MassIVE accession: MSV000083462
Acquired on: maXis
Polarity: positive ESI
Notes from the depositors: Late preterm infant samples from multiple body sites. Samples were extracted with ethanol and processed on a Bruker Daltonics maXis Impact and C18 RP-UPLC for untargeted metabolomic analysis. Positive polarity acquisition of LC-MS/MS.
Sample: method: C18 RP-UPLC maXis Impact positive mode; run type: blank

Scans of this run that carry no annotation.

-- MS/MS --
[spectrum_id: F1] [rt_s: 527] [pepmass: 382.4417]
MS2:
  382.4405:100.0
  382.3792:6.0
  381.3297:7.1
  381.1328:3.9

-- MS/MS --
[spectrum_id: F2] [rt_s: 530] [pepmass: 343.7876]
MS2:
  265.2681:4.0
  264.2713:6.5
  184.0735:10.4
  164.0758:10.1
  163.0748:100.0
  125.0009:4.7
  106.0362:5.6
  105.0341:75.5

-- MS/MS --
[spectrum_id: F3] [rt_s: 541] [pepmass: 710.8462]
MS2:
  575.5115:4.6
  563.3760:4.9
  505.3253:4.0
  367.1386:6.7
  366.1375:31.7
  365.1353:100.0
  338.1071:4.6
  337.0999:15.8
  280.2648:3.5
  175.1326:4.1
  157.1234:4.2
  137.1067:5.5
  117.0926:6.5
  108.0861:8.3

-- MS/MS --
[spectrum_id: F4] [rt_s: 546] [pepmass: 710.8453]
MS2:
  505.3349:4.4
  367.1328:6.4
  366.1379:33.7
  365.1350:100.0
  337.1070:13.3
  233.1740:7.7
  195.1475:4.5
  184.0722:6.2
  175.1334:7.9
  166.1273:5.5
  157.1219:4.3
  117.0910:11.9
  115.0748:5.1
  108.0860:7.8

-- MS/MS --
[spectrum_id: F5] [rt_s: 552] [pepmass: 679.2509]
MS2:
  367.1425:3.6
  366.1393:22.0
  365.1355:100.0
  338.1068:11.4
  337.1041:49.0

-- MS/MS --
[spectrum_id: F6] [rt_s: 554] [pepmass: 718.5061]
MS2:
  578.5229:17.5
  577.5183:50.0
  576.5093:30.8
  575.5027:72.2
  467.3053:14.5
  447.2905:21.1
  438.2886:16.6
  409.2654:17.3
  389.2488:18.2
  361.2710:17.5
  337.1015:16.7
  186.1227:21.9
  184.0727:100.0
  117.0898:25.2

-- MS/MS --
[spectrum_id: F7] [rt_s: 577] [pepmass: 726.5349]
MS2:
  585.5245:29.1
  583.5042:13.5
  496.3305:11.1
  467.3121:16.2
  447.2915:20.4
  409.2678:11.0
  389.2494:11.5
  364.2626:25.6
  362.2756:19.2
  361.2729:100.0
  351.2278:12.2
  279.2675:18.7
  203.1774:18.3
  184.0719:10.8

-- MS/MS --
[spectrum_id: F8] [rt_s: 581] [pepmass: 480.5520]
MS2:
  480.5502:100.0

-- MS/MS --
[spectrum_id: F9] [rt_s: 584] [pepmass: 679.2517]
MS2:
  367.1427:2.6
  366.1380:19.1
  365.1353:100.0
  338.1066:12.7
  337.1038:50.3

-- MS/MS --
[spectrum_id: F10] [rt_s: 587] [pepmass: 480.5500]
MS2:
  480.5496:100.0
  339.2844:4.7
  337.0907:4.2

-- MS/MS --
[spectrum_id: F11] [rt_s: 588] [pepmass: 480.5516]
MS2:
  480.5486:100.0
  339.2856:4.5
  337.1016:3.7

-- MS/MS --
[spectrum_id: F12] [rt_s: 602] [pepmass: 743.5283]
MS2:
  737.5010:54.4
  621.4244:51.4
  563.3729:52.3
  505.3363:49.5
  496.3337:100.0
  467.3109:66.5
  447.3012:50.4
  438.2960:62.2
  409.2677:52.6
  389.2547:71.1
  380.2451:85.8
  233.1737:58.8
  175.1331:72.9
  117.0912:51.1

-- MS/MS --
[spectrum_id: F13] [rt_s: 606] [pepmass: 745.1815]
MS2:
  745.1810:100.0
  737.4999:7.8
  621.4169:4.9
  563.3796:4.6
  554.3728:8.3
  525.3516:4.9
  496.3297:8.0
  467.3089:9.3
  447.2956:9.7
  438.2853:9.0
  409.2667:7.3
  380.2438:4.7
  175.1331:5.2
  117.0924:8.0

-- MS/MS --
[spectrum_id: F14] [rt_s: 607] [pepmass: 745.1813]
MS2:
  745.1828:100.0
  737.5034:8.6
  679.4529:8.9
  554.3717:5.9
  525.8547:6.0
  525.3437:6.1
  496.3327:12.2
  467.8123:6.8
  467.3130:6.6
  447.2898:7.6
  438.2888:7.7
  186.1236:5.5
  175.1328:7.3
  117.0910:8.9

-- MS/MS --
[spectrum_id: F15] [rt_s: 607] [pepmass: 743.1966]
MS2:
  737.5023:62.8
  563.3712:53.0
  525.3497:53.7
  505.3408:46.3
  496.8372:55.4
  496.3277:71.0
  467.8119:71.5
  467.3092:94.0
  447.2933:89.0
  438.7906:64.0
  438.2910:100.0
  409.2667:62.1
  389.2477:59.5
  117.0925:64.0

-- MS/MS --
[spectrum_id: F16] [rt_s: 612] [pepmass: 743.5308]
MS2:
  737.4990:77.1
  621.4207:53.0
  554.3751:47.0
  505.3322:70.1
  496.3313:58.6
  467.3124:100.0
  447.2915:88.0
  438.2892:52.5
  409.2661:53.5
  389.2486:55.3
  380.2424:65.0
  233.1738:45.9
  175.1328:49.3
  117.0911:91.9

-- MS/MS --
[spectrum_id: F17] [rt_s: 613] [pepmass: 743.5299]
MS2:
  738.5031:60.7
  679.4524:59.8
  621.4238:65.1
  525.3517:100.0
  505.3388:59.0
  496.8298:65.5
  496.3345:65.3
  467.3062:74.0
  447.2916:73.8
  438.2865:89.6
  409.2660:63.2
  389.2503:78.4
  175.1325:53.7
  117.0918:70.0

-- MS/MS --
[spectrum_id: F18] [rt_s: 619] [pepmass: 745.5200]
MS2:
  745.5153:100.0
  737.5055:8.8
  679.4605:8.1
  621.4232:10.8
  525.3502:8.1
  505.3369:8.4
  496.3305:10.3
  467.3098:13.9
  447.2899:10.4
  438.2919:14.6
  409.2651:13.3
  389.2502:10.2
  380.2480:11.0
  117.0918:15.2

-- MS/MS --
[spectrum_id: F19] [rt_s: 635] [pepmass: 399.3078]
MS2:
  399.3074:100.0
  149.9862:4.6
  117.9601:4.0
  116.9723:3.8
  115.9644:13.5

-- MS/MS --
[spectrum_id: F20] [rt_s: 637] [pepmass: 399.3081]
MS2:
  399.3081:100.0
  133.9745:7.0
  118.9681:3.7
  116.9697:5.2
  115.9639:11.9

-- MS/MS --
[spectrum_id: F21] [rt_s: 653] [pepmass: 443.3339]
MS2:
  443.3329:100.0
  441.3169:5.2
  389.1724:11.9
  343.1627:6.3
  333.1046:6.7
  315.0981:11.5
  259.0327:10.3
  179.0674:14.8

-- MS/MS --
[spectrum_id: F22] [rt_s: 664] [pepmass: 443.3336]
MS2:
  443.3330:100.0
  390.1744:5.0
  389.1687:17.6
  371.1609:4.9
  333.1057:4.9
  315.0972:10.3
  259.0379:9.6
  197.0813:5.9
  179.0650:8.2

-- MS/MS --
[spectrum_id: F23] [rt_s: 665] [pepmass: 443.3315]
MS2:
  443.3334:100.0
  389.1706:14.2
  333.1067:9.4
  315.0956:18.0
  259.0336:9.6
  179.0667:15.0
  123.1164:6.5
  115.9641:4.8

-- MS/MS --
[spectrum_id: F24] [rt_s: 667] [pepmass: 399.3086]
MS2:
  399.3070:100.0
  397.2902:6.9
  331.9556:3.3
  311.9499:4.2
  133.9741:6.5
  117.9604:5.0
  116.9720:5.8
  115.9623:11.2

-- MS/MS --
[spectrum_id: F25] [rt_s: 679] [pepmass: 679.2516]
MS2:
  367.1446:5.3
  366.1375:20.0
  365.1355:100.0
  338.1049:9.6
  337.1052:47.9
  335.1791:2.6

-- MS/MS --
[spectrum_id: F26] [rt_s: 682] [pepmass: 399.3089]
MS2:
  399.3068:100.0
  373.9611:3.5
  135.9690:5.3
  133.9738:6.7
  117.9601:4.3
  116.9730:9.5
  115.9629:10.9

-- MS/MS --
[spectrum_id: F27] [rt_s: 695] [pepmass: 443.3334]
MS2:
  443.3344:100.0
  389.1708:15.9
  345.1809:4.9
  333.1059:4.5
  315.0982:15.6
  259.0315:6.9
  179.0669:6.4

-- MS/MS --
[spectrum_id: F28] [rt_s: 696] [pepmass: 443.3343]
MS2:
  443.3337:100.0
  389.1685:16.3
  371.1633:8.3
  333.1075:6.8
  315.0917:12.9
  277.0425:4.2
  259.0343:14.7
  179.0664:10.1

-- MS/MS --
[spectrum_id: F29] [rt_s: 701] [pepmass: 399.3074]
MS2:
  399.3083:100.0
  397.2870:3.8
  133.9739:7.8
  116.9696:7.0
  115.9629:11.1

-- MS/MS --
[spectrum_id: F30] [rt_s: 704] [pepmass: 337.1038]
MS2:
  337.1044:100.0
  335.1855:19.9
  115.9641:5.7

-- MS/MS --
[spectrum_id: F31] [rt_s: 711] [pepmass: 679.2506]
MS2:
  367.1362:3.2
  366.1379:22.1
  366.0996:3.6
  365.1349:100.0
  338.1102:12.3
  337.1039:50.3
  243.0947:3.2

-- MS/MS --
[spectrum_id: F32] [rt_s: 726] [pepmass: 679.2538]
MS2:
  367.1419:2.2
  366.1380:19.1
  365.1360:100.0
  338.1055:10.2
  337.1031:45.1

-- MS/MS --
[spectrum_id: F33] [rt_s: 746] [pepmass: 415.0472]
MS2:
  283.0254:28.2
  265.0146:10.0
  257.0124:6.1
  238.9998:23.6
  230.9922:4.4
  220.9872:4.8
  212.9821:14.5
  195.0088:8.8
  194.9726:4.8
  168.9939:7.2
  150.9837:20.2
  150.0625:13.4
  149.0593:100.0
  105.0342:41.5
